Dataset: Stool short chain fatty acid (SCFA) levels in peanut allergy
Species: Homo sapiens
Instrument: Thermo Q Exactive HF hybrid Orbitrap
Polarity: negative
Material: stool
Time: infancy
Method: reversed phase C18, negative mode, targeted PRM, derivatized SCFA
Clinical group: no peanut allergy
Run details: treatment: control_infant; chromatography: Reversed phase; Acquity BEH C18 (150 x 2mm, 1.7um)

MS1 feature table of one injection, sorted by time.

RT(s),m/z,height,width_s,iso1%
425,183.913,5.0e3,2,-
425,442.149,2.9e4,3,24
425,168.923,1.0e4,32,-
425,339.909,8.7e3,14,-
425,188.887,5.9e3,3,-
425,475.861,5.3e3,13,-
425,366.888,6.6e3,5,-
425,209.834,5.9e3,8,-
425,248.910,5.8e3,17,-
425,284.932,5.2e3,11,-
426,277.877,1.3e4,61,-
426,223.902,9.0e3,63,-
426,174.002,8.8e3,63,-
426,366.931,7.1e3,5,-
426,318.876,4.9e3,2,-
426,316.897,5.0e3,8,-
426,287.045,1.8e4,2,-
426,307.891,1.6e4,67,-
426,294.986,1.3e4,28,-
426,241.039,8.3e3,2,-
426,243.011,6.8e3,10,-
426,152.925,6.4e3,11,-
426,207.984,6.2e3,17,-
426,168.920,5.9e3,44,-
426,295.882,5.7e3,26,-
426,199.097,5.2e3,2,-
426,290.874,5.1e3,4,-
426,156.915,5.0e3,3,-
427,174.997,2.4e4,4,-
427,247.924,2.4e4,67,-
427,235.991,1.3e4,4,-
427,181.016,1.2e4,4,-
427,373.906,1.0e4,43,-
427,170.870,8.1e3,64,-
427,223.028,7.8e3,2,-
427,386.100,6.9e3,2,-
427,180.813,6.2e3,6,-
427,198.922,5.5e3,2,-
427,295.906,5.0e3,7,-
427,289.891,5.3e3,5,-
427,348.860,5.3e3,5,-
427,324.883,9.4e3,24,-
427,400.910,7.1e3,6,-
427,287.612,6.5e3,5,-
427,166.943,5.9e3,6,-
427,278.972,5.8e3,7,-
427,179.981,4.9e3,2,-
428,265.911,7.2e3,38,-
428,225.916,7.2e3,35,-
428,276.923,5.7e3,20,-
428,283.930,5.0e3,15,-
428,172.982,7.3e3,24,-
428,354.896,6.4e3,4,-
428,242.876,5.5e3,5,-
428,174.914,2.2e4,3,-
428,235.861,1.3e4,3,-
428,199.899,1.1e4,8,-
428,180.929,1.1e4,3,-
428,383.154,8.6e3,3,-
428,417.926,8.0e3,64,-
428,423.844,5.6e3,8,-
428,290.950,5.2e3,9,-
428,308.908,4.8e3,5,-
429,182.921,2.4e4,15,-
429,196.922,9.4e3,53,-
429,344.089,5.7e3,2,-
429,192.932,5.6e3,10,-
429,193.050,5.5e3,18,-
429,246.075,5.0e3,3,-
429,227.093,1.5e4,27,-
429,172.929,7.5e3,31,-
429,199.059,6.3e3,14,-
429,327.898,8.1e3,61,-
430,243.011,6.0e3,9,-
430,171.019,8.6e3,4,-
430,199.898,6.4e3,7,-
431,211.061,2.7e4,3,-
431,174.915,1.9e4,3,-
431,252.997,1.3e4,65,-
431,235.863,1.1e4,3,-
431,242.878,5.0e3,2,-
431,229.937,9.8e3,46,-
431,239.123,5.2e3,9,-
431,235.963,5.1e3,7,-
431,180.041,2.5e4,3,-
431,344.980,6.4e3,15,-
431,179.981,5.1e3,3,-
431,183.913,5.1e3,4,-
432,366.931,7.0e3,46,-
432,489.872,6.4e3,57,-
432,420.860,5.5e3,34,-
432,396.106,5.4e3,2,-
432,196.025,5.2e3,11,-
432,174.996,2.2e4,6,-
432,235.990,1.3e4,8,-
432,199.899,1.2e4,2,-
432,181.016,1.1e4,8,-
432,324.943,7.6e3,46,-
432,156.895,6.6e3,28,-
432,290.874,5.2e3,3,-
432,197.923,8.0e3,64,-
432,187.873,6.3e3,53,-
432,278.971,6.3e3,21,-
432,384.863,5.3e3,8,-
432,155.046,4.9e3,9,-
432,341.090,1.5e4,3,-
432,214.949,5.6e3,31,-
433,287.612,5.5e3,5,-
433,189.017,4.9e3,2,-
433,339.912,1.0e4,20,-
433,351.901,7.8e3,42,-
433,363.890,5.2e3,6,-
434,242.876,6.5e3,15,-
434,447.910,6.8e3,36,-
435,180.812,6.3e3,9,-
435,317.090,1.1e4,3,-
435,300.920,5.4e3,25,-
435,301.095,1.0e4,2,-
435,177.952,5.8e3,30,-
435,333.895,7.6e3,30,-
435,186.934,7.1e3,53,-
435,308.908,6.5e3,27,-
435,199.059,5.9e3,3,-
435,402.900,5.6e3,16,-
436,416.848,5.5e3,16,-
436,272.945,5.4e3,13,-
436,476.039,1.3e4,3,-
436,235.861,1.3e4,6,-
436,196.947,8.4e3,34,-
436,354.896,5.5e3,7,-
436,194.966,5.0e3,9,-
436,174.914,2.3e4,6,-
436,406.036,6.5e3,3,-
436,280.939,5.2e3,7,-
436,163.039,4.9e3,4,-
437,317.893,5.4e3,28,-
437,364.080,7.1e3,2,-
437,179.981,5.1e3,4,-
437,286.909,1.3e4,66,-
437,166.014,5.3e3,3,-
437,283.930,5.2e3,2,-
437,188.887,5.1e3,11,-
437,345.865,4.9e3,2,-
438,339.912,7.5e3,7,-
438,334.881,5.5e3,8,-
438,263.890,5.3e3,13,-
438,295.906,5.2e3,15,-
438,182.065,1.7e4,3,-
438,214.145,9.4e3,8,-
438,287.913,5.8e3,22,-
438,365.890,1.2e4,17,-
438,199.899,8.9e3,3,-
438,363.877,5.7e3,8,-
438,252.099,6.3e3,3,-
439,174.997,2.2e4,5,-
439,182.921,1.9e4,6,-
439,235.991,1.2e4,6,-
439,166.014,5.1e3,1,-
439,181.016,1.1e4,5,-
439,320.892,5.9e3,21,-
439,210.929,5.0e3,4,-
439,475.861,5.0e3,7,-
439,179.046,1.3e4,3,-
439,302.056,6.2e3,4,-
439,183.913,5.3e3,2,-
439,234.052,2.5e4,4,-
439,329.075,1.5e4,4,-
440,294.110,1.1e4,3,-
440,248.032,8.5e3,3,-
440,368.074,6.1e3,3,-
440,199.059,5.9e3,21,-
440,243.011,5.9e3,5,-
440,366.888,6.6e3,20,-
440,204.937,5.9e3,45,-
440,421.843,5.4e3,9,-
440,237.956,5.3e3,3,-
440,318.875,5.2e3,12,-
440,296.021,1.0e4,2,-
440,284.932,5.8e3,44,-
440,278.079,5.3e3,2,-
440,354.896,5.1e3,5,-
440,423.844,5.1e3,3,-
440,280.939,5.1e3,4,-
440,256.937,5.1e3,3,-
441,325.095,1.4e4,3,-
441,323.040,1.1e4,3,-
441,271.902,6.5e3,51,-
441,289.891,5.0e3,8,-
441,483.211,2.0e4,3,-
441,293.885,1.6e4,65,-
441,456.192,1.0e4,3,-
441,243.124,6.9e3,9,-
441,156.915,5.5e3,3,-
441,270.949,5.1e3,15,-
442,180.929,1.1e4,5,-
442,339.912,7.2e3,1,-
442,267.887,6.3e3,25,-
442,192.971,6.0e3,49,-
442,168.906,5.4e3,7,-
442,174.914,2.2e4,4,-
442,182.921,2.2e4,7,-
442,205.840,1.7e4,63,-
442,235.862,1.3e4,5,-
442,334.069,1.1e4,3,-
442,431.212,7.7e3,3,-
442,220.913,6.9e3,55,-
442,355.856,6.6e3,33,-
442,248.891,5.5e3,3,-
442,164.046,8.6e3,56,-
442,180.813,6.7e3,9,-
442,224.883,5.3e3,3,-
442,324.909,4.9e3,2,-
442,250.047,1.1e4,3,-
442,171.019,5.4e3,7,-
442,382.912,4.9e3,1,-
443,248.887,1.2e4,64,-
443,199.899,1.1e4,3,-
443,339.911,7.5e3,4,-
443,237.898,6.1e3,47,-
443,334.881,5.3e3,8,-
443,288.915,5.2e3,21,-
443,254.942,5.6e3,20,-
443,165.930,5.6e3,4,-
443,180.912,6.0e3,19,-
443,216.937,5.3e3,6,-
443,174.887,5.3e3,28,-
443,235.963,5.0e3,3,-
444,340.023,1.3e4,2,-
444,359.141,1.0e4,4,-
444,245.140,5.0e3,7,-
444,235.991,1.3e4,3,-
444,181.016,1.1e4,8,-
444,243.011,6.3e3,9,-
444,207.984,5.5e3,15,-
444,174.997,2.2e4,3,-
444,332.122,6.4e3,3,-
445,165.019,7.2e3,31,-
445,173.118,5.9e3,34,-
445,180.812,4.9e3,8,-
445,362.942,7.5e3,30,-
445,427.181,5.1e3,3,-
445,201.895,5.0e3,3,-
445,164.999,4.8e3,8,-
445,174.915,2.0e4,1,-
445,235.863,1.2e4,4,-
445,332.923,1.0e4,21,-
445,468.898,5.3e3,7,-
445,339.912,8.2e3,4,-
445,264.063,7.3e3,3,-
445,252.573,5.9e3,3,-
445,316.907,5.7e3,13,-
445,475.861,5.6e3,18,-
445,246.075,4.8e3,4,-
446,265.890,1.8e4,66,-
446,247.963,7.0e3,7,-
446,217.865,2.3e4,59,-
446,174.915,1.7e4,2,-
446,280.939,6.0e3,4,-
446,352.873,7.0e3,41,-
446,256.937,5.5e3,3,-
446,198.922,5.4e3,19,-
447,199.899,9.6e3,5,-
447,162.838,7.3e3,32,-
447,199.097,6.4e3,35,-
447,198.079,6.1e3,5,-
447,295.906,5.2e3,8,-
447,174.997,2.3e4,5,-
447,215.010,2.0e4,2,-
447,235.990,1.3e4,5,-
447,207.976,5.3e3,5,-
447,158.014,5.0e3,12,-
447,166.014,8.8e3,2,-
447,378.215,5.5e3,1,-
448,344.980,4.9e3,7,-
448,178.025,2.6e4,3,-
448,166.014,9.8e3,1,-
448,339.910,7.7e3,22,-
449,182.921,1.7e4,6,-
449,363.877,5.9e3,7,-
449,356.925,5.1e3,17,-
449,325.098,4.9e3,3,-
449,356.831,1.1e4,64,-
449,162.982,4.8e3,13,-
449,242.876,6.6e3,6,-
449,226.900,5.1e3,7,-
450,174.914,2.3e4,5,-
450,180.929,1.1e4,4,-
450,389.180,1.0e4,15,-
450,207.878,6.2e3,6,-
450,301.031,5.8e3,42,-
450,290.950,5.6e3,2,-
450,188.887,5.4e3,7,-
450,199.939,5.0e3,3,-
450,199.899,9.5e3,13,-
450,322.196,8.4e3,16,-
450,205.012,7.6e3,49,-
450,314.874,5.7e3,26,-
450,231.956,4.9e3,7,-
450,235.861,1.3e4,5,-
450,237.908,5.4e3,11,-
450,354.897,5.3e3,13,-
450,215.010,2.0e4,2,-
450,294.986,1.1e4,10,-
450,244.940,8.0e3,35,-
450,363.890,5.7e3,10,-
450,348.860,5.2e3,15,-
450,163.039,5.0e3,12,-
451,489.830,6.5e3,64,-
451,237.956,5.0e3,11,-
452,204.041,5.9e3,4,-
452,468.898,5.3e3,2,-
452,180.813,4.9e3,8,-
452,411.186,1.2e4,2,-
452,349.080,6.0e3,2,-
452,171.019,4.9e3,2,-
452,198.922,4.9e3,3,-
452,423.844,4.8e3,2,-
452,168.002,8.9e3,36,-
452,194.966,6.3e3,13,-
452,482.878,5.0e3,9,-
453,187.888,4.9e3,9,-
453,347.943,4.9e3,1,-
453,492.807,4.8e3,29,-
453,169.050,4.8e3,25,-
453,196.025,9.7e3,5,-
454,207.976,6.0e3,32,-
454,429.860,9.7e3,60,-
454,334.881,5.7e3,27,-
454,208.036,1.8e4,3,-
454,323.939,5.4e3,42,-
455,316.907,5.4e3,7,-
455,273.919,1.1e4,64,-
455,273.924,8.8e3,17,-
455,165.894,5.3e3,1,-
455,219.863,5.2e3,11,-
455,183.913,5.5e3,9,-
455,160.915,5.2e3,19,-
455,179.981,5.0e3,3,-
455,376.168,4.9e3,2,-
455,402.900,4.9e3,7,-
456,367.073,1.2e4,3,-
456,280.939,5.6e3,6,-
456,365.890,7.7e3,6,-
456,287.913,6.6e3,30,-
456,294.985,1.1e4,1,-
456,243.011,6.9e3,9,-
456,174.997,2.3e4,7,-
456,235.990,1.4e4,7,-
456,181.016,1.1e4,9,-
456,421.843,4.9e3,13,-
456,439.102,4.9e3,2,-
457,201.932,9.1e3,64,-
457,392.870,6.6e3,53,-
457,207.984,5.6e3,8,-
457,199.939,5.1e3,16,-
458,419.097,8.4e3,3,-
458,240.045,6.4e3,3,-
458,256.937,5.5e3,18,-
458,174.914,2.3e4,4,-
458,286.913,8.0e3,11,-
458,363.877,5.0e3,7,-
458,226.900,4.8e3,5,-
458,182.988,1.9e4,59,-
458,442.895,1.4e4,66,-
458,189.113,1.1e4,20,-
458,400.910,6.8e3,37,-
458,288.915,5.1e3,4,-
458,184.889,5.0e3,7,-
459,283.069,5.0e3,3,-
459,215.010,2.4e4,2,-
459,171.019,5.9e3,12,-
459,332.933,5.1e3,8,-
459,209.834,6.7e3,48,-
460,420.860,6.8e3,25,-
460,433.838,5.0e3,8,-
460,182.921,1.6e4,9,-
460,339.912,8.9e3,32,-
460,322.069,2.0e4,3,-
460,305.126,1.7e4,3,-
460,354.095,1.5e4,3,-
460,363.889,6.4e3,7,-
460,209.919,6.4e3,61,-
460,278.972,6.3e3,29,-
460,295.882,5.9e3,22,-
460,290.950,5.4e3,7,-
460,311.169,5.1e3,4,-
460,369.922,4.9e3,10,-
461,174.915,2.2e4,1,-
461,207.837,1.8e4,63,-
461,249.905,5.6e3,42,-
461,179.034,9.6e3,31,-
461,180.912,5.5e3,23,-
461,158.014,4.8e3,9,-
462,228.994,2.0e4,57,-
462,289.093,7.7e3,13,-
462,316.907,5.6e3,16,-
462,174.997,2.1e4,6,-
462,235.991,1.2e4,6,-
462,181.016,1.0e4,6,-
462,294.986,9.6e3,19,-
